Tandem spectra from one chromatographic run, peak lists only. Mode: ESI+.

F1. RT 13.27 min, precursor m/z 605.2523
strong (>30%): 587.2626 475.1205 461.1114

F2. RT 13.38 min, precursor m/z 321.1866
strong (>30%): 193.0855
medium (5-30%): 69.0703 175.0753 194.0875 191.0738 205.0916 70.0711
weak (<5%): 147.0822 173.0586 111.1185 176.0843 179.0692 204.0730 201.0975 145.0684 203.0667 173.0934 215.1124 195.0815 163.0517 182.0740 153.0547 176.1235 129.0683 149.1298 151.0729 192.0974 285.2168

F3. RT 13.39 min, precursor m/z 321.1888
strong (>30%): 193.0857 69.0701
medium (5-30%): 175.0751 194.0916 111.1160 147.0822 191.0733
weak (<5%): 192.0976 173.0596 153.0561 187.0746 176.0795 219.1025 145.0641 179.0727

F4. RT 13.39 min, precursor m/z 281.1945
strong (>30%): 107.0851 95.0859 123.0810 165.0903
medium (5-30%): 109.1008 69.0673 121.1007 91.0538 137.0950 93.0706 151.0780 81.0712 105.0717 79.0542 193.1203 125.0925 161.1324 263.1979 119.0901 149.1300 153.0877 96.0902 108.0936 97.0623
weak (<5%): 153.1141 120.0878 185.1300 77.0402 133.1045 179.1054 139.0753 135.0779 217.1324 110.1017 138.0955 217.1942

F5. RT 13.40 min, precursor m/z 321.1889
strong (>30%): 193.0857 69.0698
medium (5-30%): 175.0753 194.0903 147.0798 111.1162
weak (<5%): 191.0693 153.0530 207.1034 145.0657 173.0594

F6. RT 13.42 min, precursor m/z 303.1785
strong (>30%): 69.0701 193.0864
medium (5-30%): 175.0751 194.0926 191.0695 111.1205 145.0641 173.0559 147.0801 187.0703 159.0793 205.0964 243.1573 215.1096 174.0622 234.1207 286.2104
weak (<5%): 135.0818 179.0639 70.0742 155.0802 285.1918 189.1058 121.0670 165.0607 131.1049 186.1726 207.0992

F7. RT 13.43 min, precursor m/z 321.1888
strong (>30%): 193.0855 69.0697
medium (5-30%): 175.0748 194.0892 147.0807
weak (<5%): 111.1161 191.0708 173.0592 70.0729 153.0551

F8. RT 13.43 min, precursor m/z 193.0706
strong (>30%): 147.0802 129.0692 175.0749 160.0511 91.0542 119.0845
medium (5-30%): 123.0431 105.0690 164.0466 148.0839 132.0555 68.9958 157.0631 107.0450 178.0602 117.0700 93.0751 147.0381 128.0662 146.0327 79.0513 139.0377 104.0585 118.0442 133.0625 103.0540 120.0866 107.0903 95.0829 95.0523 146.0693 176.0799 119.0547
weak (<5%): 65.0391 137.0642 92.0552

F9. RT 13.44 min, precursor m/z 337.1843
strong (>30%): 193.0844 69.0695 207.0627 205.0863
medium (5-30%): 161.0603 221.0811 161.0966 111.1199 206.0875 303.1991 189.0925 319.1896 194.0938 162.1056 175.0742 191.0795 208.0704 135.0837
weak (<5%): 147.0817 163.0738 165.0527 179.0770 255.1702 219.1010 187.0915 222.0851 159.1142 217.1269 112.1191 209.0788 227.1747 143.0901 153.0566 173.0541 189.0507 263.1285

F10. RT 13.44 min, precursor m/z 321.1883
strong (>30%): 193.0858 69.0698
medium (5-30%): 175.0757 194.0891 147.0807
weak (<5%): 111.1175 191.0707 70.0723 173.0617 176.0800 145.0643 153.0549

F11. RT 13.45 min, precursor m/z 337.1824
strong (>30%): 193.0857 205.0841 207.0666 69.0690
medium (5-30%): 161.0956 206.0908 221.0824 161.0583 194.0850 162.0971 187.0771 191.0690 303.1972 175.0776 111.1179 319.1908 165.0475 179.0646 177.0530 175.1111 208.0719 105.0692 189.0875 133.0666 147.0818 151.0759 219.0997
weak (<5%): 189.0587 229.1405 71.0860 135.0785 255.1554 133.0965 173.0592 95.0868 201.1200

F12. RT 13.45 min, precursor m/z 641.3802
strong (>30%): 321.2050 303.1949 193.0858
medium (5-30%): 322.2099 304.2004
weak (<5%): 194.0938 111.1179 69.0689 323.2060

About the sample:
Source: Eremophila complanata
MS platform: micrOTOF-Q II
Study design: Leaf extracts of 291 species and subspecies of the plant tribe Myoporeae, mainly Eremophila, were profiled by untargeted LC-MS/MS to build a molecular network of chemical diversity. Samples are grouped by phylogenetic clade, leaf traits, pollination, distribution and traditional use. Pooled QC samples are included.
Preparation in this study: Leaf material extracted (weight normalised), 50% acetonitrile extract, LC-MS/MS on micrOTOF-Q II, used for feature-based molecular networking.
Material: leaf extract
Setting: eremean
Phylogenetic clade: h14
Project: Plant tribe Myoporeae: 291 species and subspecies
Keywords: Eremophila, Scrophulariaceae, Myoporeae, diterpenoid, serrulatane, viscidane
